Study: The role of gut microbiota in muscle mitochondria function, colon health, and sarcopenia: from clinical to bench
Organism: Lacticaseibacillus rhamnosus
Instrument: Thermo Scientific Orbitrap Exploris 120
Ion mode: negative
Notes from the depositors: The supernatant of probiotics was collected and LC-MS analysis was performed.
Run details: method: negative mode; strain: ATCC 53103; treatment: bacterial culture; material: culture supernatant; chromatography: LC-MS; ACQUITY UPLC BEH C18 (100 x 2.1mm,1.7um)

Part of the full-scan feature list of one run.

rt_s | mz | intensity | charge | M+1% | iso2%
14 | 229.1 | 1.2e7 | - | - | -
14 | 228.1 | 2.8e6 | - | - | -
15 | 265.1 | 8.0e6 | - | - | -
15 | 215.1 | 3.6e6 | - | - | -
15 | 158.9 | 3.1e6 | - | - | -
15 | 293.2 | 2.7e6 | - | - | -
15 | 245.1 | 1.7e6 | - | - | -
16 | 187.0 | 1.1e9 | 1 | 7 | -
16 | 186.0 | 2.6e8 | - | - | -
16 | 325.2 | 3.7e7 | 1 | 21 | -
16 | 339.2 | 2.4e7 | 1 | 21 | 3
16 | 115.0 | 9.7e6 | - | - | -
16 | 114.0 | 2.6e6 | - | - | -
16 | 311.2 | 4.7e7 | 1 | 18 | 8
16 | 297.1 | 2.0e7 | 1 | 16 | -
16 | 231.1 | 6.3e6 | - | - | -
16 | 309.0 | 1.9e6 | - | - | -
17 | 165.0 | 3.4e6 | - | - | -
18 | 189.1 | 1.4e7 | 1 | 8 | -
18 | 127.0 | 1.2e7 | 1 | 6 | 8
18 | 217.1 | 8.8e6 | 1 | 9 | -
18 | 263.1 | 4.3e6 | 1 | 8 | -
18 | 216.1 | 2.3e6 | - | - | -
18 | 158.1 | 2.9e7 | - | - | -
18 | 239.1 | 2.0e7 | 1 | 16 | -
18 | 242.2 | 8.5e6 | - | - | -
18 | 203.0 | 2.3e6 | - | - | -
19 | 195.1 | 6.3e6 | - | - | -
19 | 194.0 | 6.1e6 | - | - | -
19 | 144.0 | 4.1e6 | - | - | -
19 | 182.0 | 2.8e6 | - | - | -
19 | 249.0 | 1.6e6 | - | - | -
20 | 111.0 | 3.0e7 | - | - | -
20 | 121.0 | 8.1e6 | 1 | 10 | -
20 | 231.1 | 7.2e6 | - | - | -
20 | 278.1 | 2.9e6 | - | - | -
20 | 244.1 | 2.7e6 | - | - | -
20 | 281.2 | 1.2e8 | 1 | 18 | 16
20 | 221.0 | 1.1e8 | - | - | -
20 | 299.3 | 3.2e7 | 1 | 19 | -
20 | 255.2 | 2.4e7 | 1 | 17 | -
20 | 279.2 | 2.3e7 | 1 | 21 | -
20 | 297.2 | 1.2e7 | 1 | 19 | -
20 | 293.2 | 7.6e6 | 1 | 20 | -
20 | 253.2 | 7.5e6 | 1 | 19 | -
20 | 228.1 | 6.6e6 | - | - | -
20 | 157.1 | 6.6e6 | - | - | -
20 | 295.3 | 5.7e6 | - | - | -
20 | 313.2 | 4.2e6 | 1 | 20 | -
20 | 199.2 | 3.9e6 | - | - | -
20 | 315.3 | 3.7e6 | 1 | 18 | 4
20 | 184.1 | 3.1e6 | - | - | -
20 | 309.3 | 2.9e6 | - | - | -
20 | 227.2 | 2.8e6 | - | - | -
20 | 174.1 | 2.3e6 | - | - | -
20 | 267.2 | 2.2e6 | - | - | -
20 | 198.1 | 1.8e6 | - | - | -
20 | 171.1 | 1.7e6 | - | - | -
20 | 200.1 | 1.6e6 | - | - | -
21 | 147.0 | 4.3e6 | - | - | -
21 | 196.0 | 1.8e6 | - | - | -
22 | 225.1 | 8.3e6 | 1 | 12 | -
22 | 259.1 | 2.0e7 | 1 | 16 | -
23 | 221.0 | 1.3e8 | 1 | 5 | 3
23 | 689.4 | 1.8e6 | 1 | 35 | -
23 | 645.3 | 1.8e6 | 1 | 34 | -
23 | 733.4 | 1.6e6 | 1 | 35 | 12
25 | 195.0 | 2.3e6 | - | - | -
25 | 281.2 | 6.6e7 | 1 | 19 | 17
25 | 279.2 | 1.4e7 | 1 | 21 | -
25 | 124.0 | 5.1e6 | - | - | -
25 | 165.0 | 2.4e6 | - | - | -
26 | 255.2 | 2.4e7 | 1 | 18 | -
26 | 181.1 | 2.2e7 | 1 | 11 | -
26 | 413.3 | 1.6e7 | 1 | 25 | 22
26 | 191.1 | 1.6e7 | 1 | 8 | -
26 | 151.0 | 7.6e6 | - | - | -
26 | 253.2 | 7.5e6 | 1 | 17 | -
26 | 385.3 | 3.8e6 | - | - | -
26 | 107.1 | 2.5e6 | - | - | -
26 | 277.1 | 2.0e6 | - | - | -
26 | 137.0 | 2.0e6 | - | - | -
26 | 359.2 | 1.8e6 | - | - | -
26 | 154.0 | 1.7e6 | - | - | -
26 | 163.0 | 1.6e6 | - | - | -
27 | 242.1 | 1.5e7 | 1 | 13 | -
27 | 108.0 | 8.7e6 | - | - | -
27 | 199.2 | 8.6e6 | - | - | -
27 | 156.0 | 6.0e6 | - | - | -
27 | 189.0 | 4.9e6 | - | - | -
27 | 198.1 | 4.7e6 | - | - | -
27 | 276.1 | 2.5e6 | - | - | -
27 | 94.0 | 2.3e6 | - | - | -
27 | 150.1 | 2.3e6 | - | - | -
27 | 83.0 | 2.0e6 | - | - | -
27 | 126.0 | 1.8e6 | - | - | -
27 | 166.1 | 1.6e6 | - | - | -
28 | 299.3 | 1.2e8 | 1 | 20 | -
28 | 225.1 | 3.5e7 | 1 | 13 | 12
28 | 228.1 | 2.8e7 | 1 | 13 | 13
